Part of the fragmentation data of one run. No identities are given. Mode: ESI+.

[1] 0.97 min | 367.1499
{"mz_values": [349.140,229.097,146.060,188.071,367.149,144.081,130.065,331.128,332.113,118.065,156.081,276.123,168.081,183.092,202.085,132.081,170.060,258.112,66.951,120.081,85.029,349.098,218.066,271.108,230.082,301.117,70.066,66.955,82.029,205.097,60.045,131.034,154.065,296.093,343.985,138.056], "intensity_values": [999,750,462,420,372,249,236,223,221,212,207,124,119,115,109,108,102,88,55,46,45,44,43,42,41,38,37,33,33,32,31,30,30,30,28,27]}

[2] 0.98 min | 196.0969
{"mz_values": [196.097,179.070,151.075,85.029,154.086,70.066,138.055,123.081,95.050,178.086,139.039,130.982,67.055], "intensity_values": [999,853,224,138,124,83,81,78,58,50,48,24,24]}

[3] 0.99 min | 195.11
{"mz_values": [195.113,70.066,98.061,139.018,66.064,136.047,89.060,177.090,123.044,135.044,121.028,121.008], "intensity_values": [999,496,220,56,42,36,24,20,17,12,11,11]}

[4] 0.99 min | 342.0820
{"mz_values": [209.045,134.045,88.040,342.086,74.024,163.039,116.035,91.058,191.034,165.054,181.050,135.044,68.998,227.055,167.034,324.071,269.979,95.049,286.011], "intensity_values": [999,880,447,270,250,230,209,137,131,120,112,107,63,29,28,28,22,20,20]}

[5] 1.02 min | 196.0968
{"mz_values": [196.097,179.070,151.075,85.029,154.086,138.055,70.066,123.081,178.086,95.050,139.039,130.982,137.060,171.013,67.055,109.065,167.070,121.028], "intensity_values": [999,927,233,145,129,92,87,82,62,60,55,49,37,28,27,25,23,19]}

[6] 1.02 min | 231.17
{"mz_values": [72.082,86.097,231.171,132.102,55.055,185.165,70.066], "intensity_values": [999,591,123,74,68,50,23]}

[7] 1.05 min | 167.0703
{"mz_values": [125.060,167.070,121.065,149.060,107.050,139.018,79.055,68.998,93.070,97.065,81.070,57.034], "intensity_values": [999,891,202,151,59,35,29,27,27,26,22,20]}

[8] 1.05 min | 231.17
{"mz_values": [86.097,72.082,231.171,185.165,118.086], "intensity_values": [999,303,109,45,34]}

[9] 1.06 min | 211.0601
{"mz_values": [165.055,193.050,119.049,137.060,211.061,147.044,91.055,72.082,68.998,183.113,167.070,150.031,123.044], "intensity_values": [999,819,147,90,83,57,41,35,32,31,24,24,24]}

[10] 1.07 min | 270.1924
{"mz_values": [270.193,211.144,98.061,183.149,253.166,166.123,138.128,70.066,86.097,71.050,141.102,60.056,69.071,113.108,85.040,112.087], "intensity_values": [999,398,164,133,75,49,47,47,45,31,22,18,11,10,9,9]}

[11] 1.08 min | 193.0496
{"mz_values": [165.055,193.050,119.049,137.060,147.044,91.055,68.998,150.031,123.044], "intensity_values": [999,297,149,75,56,51,36,31,25]}

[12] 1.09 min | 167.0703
{"mz_values": [125.060,167.070,121.065,149.060,107.050,139.018,79.055,68.998,93.070,57.034,97.065,121.007,84.960], "intensity_values": [999,888,204,151,68,45,39,29,27,26,25,25,23]}

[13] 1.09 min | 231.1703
{"mz_values": [86.097,72.082,231.170,185.165,118.087], "intensity_values": [999,177,102,42,36]}

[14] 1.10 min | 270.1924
{"mz_values": [270.193,211.144,98.061,183.149,253.166,86.097,138.128,70.066,166.123,113.108,141.102,71.050,85.040,60.056,182.165,110.060,210.160,112.087,96.081,225.171,165.139], "intensity_values": [999,344,152,142,75,53,48,38,37,24,24,20,15,12,11,11,10,9,9,8,8]}

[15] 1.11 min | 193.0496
{"mz_values": [165.055,193.050,119.049,137.060,147.044,91.055,68.998,150.031], "intensity_values": [999,296,143,76,55,54,33,29]}

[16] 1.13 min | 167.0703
{"mz_values": [125.060,167.070,121.065,149.060,139.018,107.050,149.023,84.960,79.055,121.008,97.065,93.071,68.998,103.055], "intensity_values": [999,859,185,142,98,64,44,43,39,38,36,32,30,21]}

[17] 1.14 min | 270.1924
{"mz_values": [270.193,211.144,98.061,183.149,253.166,86.097,70.066,138.128,166.122,141.102,113.108,60.056,110.060,85.040,182.165,71.050], "intensity_values": [999,364,163,153,73,47,40,37,34,30,26,23,18,17,14,13]}

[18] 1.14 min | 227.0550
{"mz_values": [209.045,181.050,163.039,135.044,191.034,165.055,167.034,68.998,95.050,107.049,121.029,86.097], "intensity_values": [999,443,332,183,119,109,88,74,32,25,23,20]}

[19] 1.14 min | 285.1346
{"mz_values": [285.135,110.072,120.081,212.118,166.061,257.140,82.053,83.061,268.108,93.045,72.081,268.978,81.045,70.066,95.061,57.071], "intensity_values": [999,448,140,101,89,74,73,53,39,34,30,29,23,22,12,10]}

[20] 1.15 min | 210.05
{"mz_values": [210.048,164.042,192.037,166.058,182.053,136.048,68.998,168.037,70.001,158.977,135.044,96.053,163.039,108.053,122.032,95.050,124.048,165.055,116.966,181.049,138.063,80.058,121.029,167.033,107.049,92.058,176.054,192.102,79.055,112.048,123.044,120.053,144.961,94.037,91.055,187.008], "intensity_values": [999,256,187,179,154,142,108,52,37,37,35,32,31,27,26,24,23,22,21,16,16,15,15,14,12,12,12,11,9,9,9,8,8,7,6,6]}

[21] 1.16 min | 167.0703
{"mz_values": [125.060,167.070,121.029,111.045,121.065,149.024,149.060,139.018,65.039,107.050,84.960,121.009,68.998,93.034,123.044,121.084,79.055,57.034,95.050,91.055,97.065,93.070,124.052,81.071], "intensity_values": [999,896,416,293,206,170,164,155,109,82,76,76,65,47,45,39,39,32,27,27,27,26,25,25]}

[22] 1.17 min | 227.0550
{"mz_values": [209.045,181.050,163.039,135.044,191.034,165.055,167.034,68.998,107.050,95.050,121.029], "intensity_values": [999,470,355,199,164,114,84,79,30,29,24]}

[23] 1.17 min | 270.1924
{"mz_values": [270.193,211.144,183.149,98.061,253.166,86.097,166.123,70.066,138.128,141.102,113.108,110.061,60.056,71.050,112.087,85.041,242.197], "intensity_values": [999,338,142,139,80,56,39,35,35,33,22,19,18,12,12,9,7]}

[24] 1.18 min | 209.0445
{"mz_values": [209.045,191.034,163.039,165.055,181.050,135.044,68.998,167.034,95.050,123.044,121.029,107.050,79.055,65.890,137.060,175.051,91.055,93.034,111.044,149.023,147.044,77.039,153.056], "intensity_values": [999,293,251,192,172,154,123,74,51,38,35,35,28,19,16,15,14,12,9,9,8,8,7]}

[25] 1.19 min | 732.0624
{"mz_values": [506.015,469.994,298.985,280.974,419.005,400.996,488.002,255.967,237.956,444.017,426.974,252.980], "intensity_values": [999,381,284,215,141,136,52,52,51,37,29,26]}

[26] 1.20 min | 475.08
{"mz_values": [457.062,249.037,439.052,267.035,225.024,224.017,397.041,415.052,285.047,355.032,205.048], "intensity_values": [999,952,308,202,161,160,139,114,73,26,22]}

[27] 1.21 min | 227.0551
{"mz_values": [209.045,181.050,163.039,135.044,191.034,165.055,167.034,68.998,95.050,107.049,121.029,123.044], "intensity_values": [999,439,327,186,156,103,82,75,33,30,25,23]}

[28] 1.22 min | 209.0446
{"mz_values": [209.045,163.039,191.034,165.055,181.050,135.044,68.998,167.034,95.050,121.029,107.050,123.044,79.055,137.060,175.050,91.055,111.044], "intensity_values": [999,327,321,212,202,178,151,85,63,44,36,34,23,21,13,12,11]}

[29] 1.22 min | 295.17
{"mz_values": [86.097,295.166,69.071,182.081,225.043,120.081,136.076,91.058,277.119,165.055,227.023], "intensity_values": [999,124,105,81,63,45,39,29,26,26,21]}

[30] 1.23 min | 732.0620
{"mz_values": [506.015,469.993,298.985,280.974,400.996,419.006,488.004,237.956,65.974,426.976,255.967,399.989,414.007,65.971], "intensity_values": [999,419,297,206,164,159,73,61,46,43,34,30,27,23]}

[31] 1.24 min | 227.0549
{"mz_values": [209.045,181.050,163.039,135.044,191.034,165.055,167.034,68.998,95.050], "intensity_values": [999,462,303,162,147,107,86,62,22]}

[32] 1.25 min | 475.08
{"mz_values": [457.062,249.037,439.052,267.035,225.025,224.016,397.042,415.050,285.046,205.048,221.029,223.045,242.027,243.034], "intensity_values": [999,762,308,205,190,167,124,79,56,23,22,21,21,21]}

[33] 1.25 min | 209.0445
{"mz_values": [209.045,191.034,163.039,165.055,135.044,181.050,68.998,167.034,95.050,123.044,121.029,107.049,79.055,137.060,91.055,175.050,111.044,119.049,93.034,67.055], "intensity_values": [999,325,304,225,177,175,159,69,60,41,39,39,30,20,18,14,12,11,7,7]}

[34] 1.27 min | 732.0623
{"mz_values": [506.015,469.993,298.985,280.975,419.007,400.996,488.004,255.967,237.956,262.965,426.974,414.002], "intensity_values": [999,393,300,204,200,166,68,54,47,24,23,22]}

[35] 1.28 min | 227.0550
{"mz_values": [209.045,181.050,163.039,135.044,191.034,165.055,167.034,68.998,95.050,107.049,121.029], "intensity_values": [999,449,347,193,159,110,94,75,38,27,24]}

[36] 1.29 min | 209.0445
{"mz_values": [209.045,191.034,163.039,165.055,181.050,135.044,68.998,167.034,95.050,121.029,107.050,123.044,79.055,137.060,93.034,91.055,77.039,119.049,175.050,111.044], "intensity_values": [999,309,293,205,186,172,127,74,46,40,34,30,23,22,11,11,10,9,9,8]}

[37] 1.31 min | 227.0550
{"mz_values": [209.045,181.050,163.039,135.044,191.034,165.055,167.034,68.998,95.050,107.050,121.029], "intensity_values": [999,454,336,175,160,115,87,73,32,31,24]}

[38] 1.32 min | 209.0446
{"mz_values": [209.045,191.034,163.039,165.055,181.050,135.044,68.998,167.034,95.050,107.050,121.029,123.044,79.055,137.059,175.050,111.044,119.049,91.055], "intensity_values": [999,322,282,199,180,148,127,71,50,39,36,33,25,21,17,12,12,10]}

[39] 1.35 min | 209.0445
{"mz_values": [209.044,163.039,191.034,165.055,181.049,135.044,68.998,167.034,95.050,121.029,107.050,123.044,79.055,137.060,91.055,93.034,175.050,111.044], "intensity_values": [999,300,293,216,181,180,157,80,61,43,39,30,29,14,14,13,10,6]}

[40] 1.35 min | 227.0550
{"mz_values": [209.045,181.050,163.039,135.044,191.034,165.055,167.034,68.998,107.050,95.050,121.029], "intensity_values": [999,466,332,186,180,124,79,69,33,31,26]}

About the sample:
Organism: Penicillium brevicompactum
MS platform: Q Exactive Plus
Preparation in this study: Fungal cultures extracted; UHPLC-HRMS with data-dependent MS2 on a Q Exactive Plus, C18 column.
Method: UHPLC-HRMS ddMS2 C18 Q Exactive Plus
Data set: environmental fungi dataset 01
